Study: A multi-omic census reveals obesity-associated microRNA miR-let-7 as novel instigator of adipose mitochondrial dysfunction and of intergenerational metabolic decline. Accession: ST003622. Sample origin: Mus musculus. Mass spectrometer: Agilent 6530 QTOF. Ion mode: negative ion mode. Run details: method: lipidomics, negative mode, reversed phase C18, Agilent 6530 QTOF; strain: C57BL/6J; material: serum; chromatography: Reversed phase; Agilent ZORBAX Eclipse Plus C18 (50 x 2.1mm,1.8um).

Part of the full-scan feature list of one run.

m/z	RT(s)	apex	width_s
520.969	720	2.1e3	30
225.995	720	1.7e3	18
471.035	720	1.4e3	4
769.010	720	1.1e3	5
1018.992	721	1.2e3	60
156.029	721	1.1e3	14
423.132	721	1.4e3	18
233.030	721	1.2e3	37
611.015	722	1.6e3	17
367.022	722	1.2e3	4
198.043	722	1.2e3	5
150.999	722	1.4e3	68
726.979	722	1.1e3	46
308.000	723	1.6e3	23
421.158	723	1.3e3	7
401.135	723	1.1e3	12
958.978	723	1.1e3	17
225.021	723	1.9e3	4
482.151	723	1.6e3	78
745.017	724	1.4e3	11
997.009	724	1.4e3	48
171.097	724	1.3e3	4
303.001	724	1.2e3	26
642.995	725	1.8e3	181
389.290	725	1.7e3	52
523.000	725	1.7e3	26
128.034	725	1.3e3	25
827.008	725	1.1e3	29
447.025	725	3.1e3	39
101.017	725	1.8e3	4
309.176	725	1.6e3	4
529.010	725	1.6e3	6
415.305	725	1.4e3	30
146.969	725	1.4e3	5
138.022	725	1.3e3	11
139.009	725	1.3e3	10
464.135	725	1.2e3	44
241.095	725	1.2e3	8
212.102	725	1.2e3	5
155.078	725	1.2e3	3
422.994	725	1.2e3	15
909.001	725	1.1e3	12
381.228	725	1.1e3	9
401.130	726	1.2e3	4
629.013	726	1.2e3	10
711.021	726	1.1e3	5
483.140	726	1.1e3	8
174.002	727	1.5e3	59
299.146	727	1.4e3	5
449.012	727	1.4e3	4
353.204	727	1.3e3	3
478.988	727	1.7e3	20
732.993	727	1.3e3	76
142.119	727	1.3e3	5
875.005	727	1.1e3	8
240.097	728	2.3e3	50
469.205	728	2.0e3	16
238.998	728	1.4e3	20
221.002	728	1.3e3	3
538.023	728	1.2e3	47
179.059	729	1.7e3	46
182.990	729	1.1e3	3
181.073	729	1.1e3	5
611.006	729	1.5e3	8
276.991	730	2.7e3	16
775.004	730	1.1e3	20
568.987	730	1.1e3	6
777.011	731	1.7e3	161
219.005	731	1.3e3	8
373.202	731	1.1e3	4
718.016	732	1.2e3	2
307.028	732	2.5e3	82
695.006	732	2.3e3	228
146.971	732	1.4e3	16
456.023	732	1.2e3	13
423.129	733	1.3e3	2
547.017	733	1.3e3	64
308.002	734	1.6e3	10
465.014	734	1.4e3	53
874.022	734	1.3e3	4
139.005	734	1.3e3	3
203.104	734	1.3e3	11
449.011	734	1.6e3	11
202.033	734	1.3e3	3
241.099	735	1.2e3	5
581.392	735	1.1e3	22
269.246	735	1.1e3	3
217.122	735	2.1e3	20
403.119	735	1.1e3	26
101.018	736	1.6e3	13
718.012	736	1.2e3	3
793.006	736	1.2e3	24
198.041	736	1.1e3	7
657.018	736	1.1e3	11
520.966	737	2.0e3	14
792.859	737	1.3e3	20
270.093	737	1.2e3	6
288.012	737	3.1e3	7
113.071	737	2.8e3	4
311.169	737	1.7e3	9
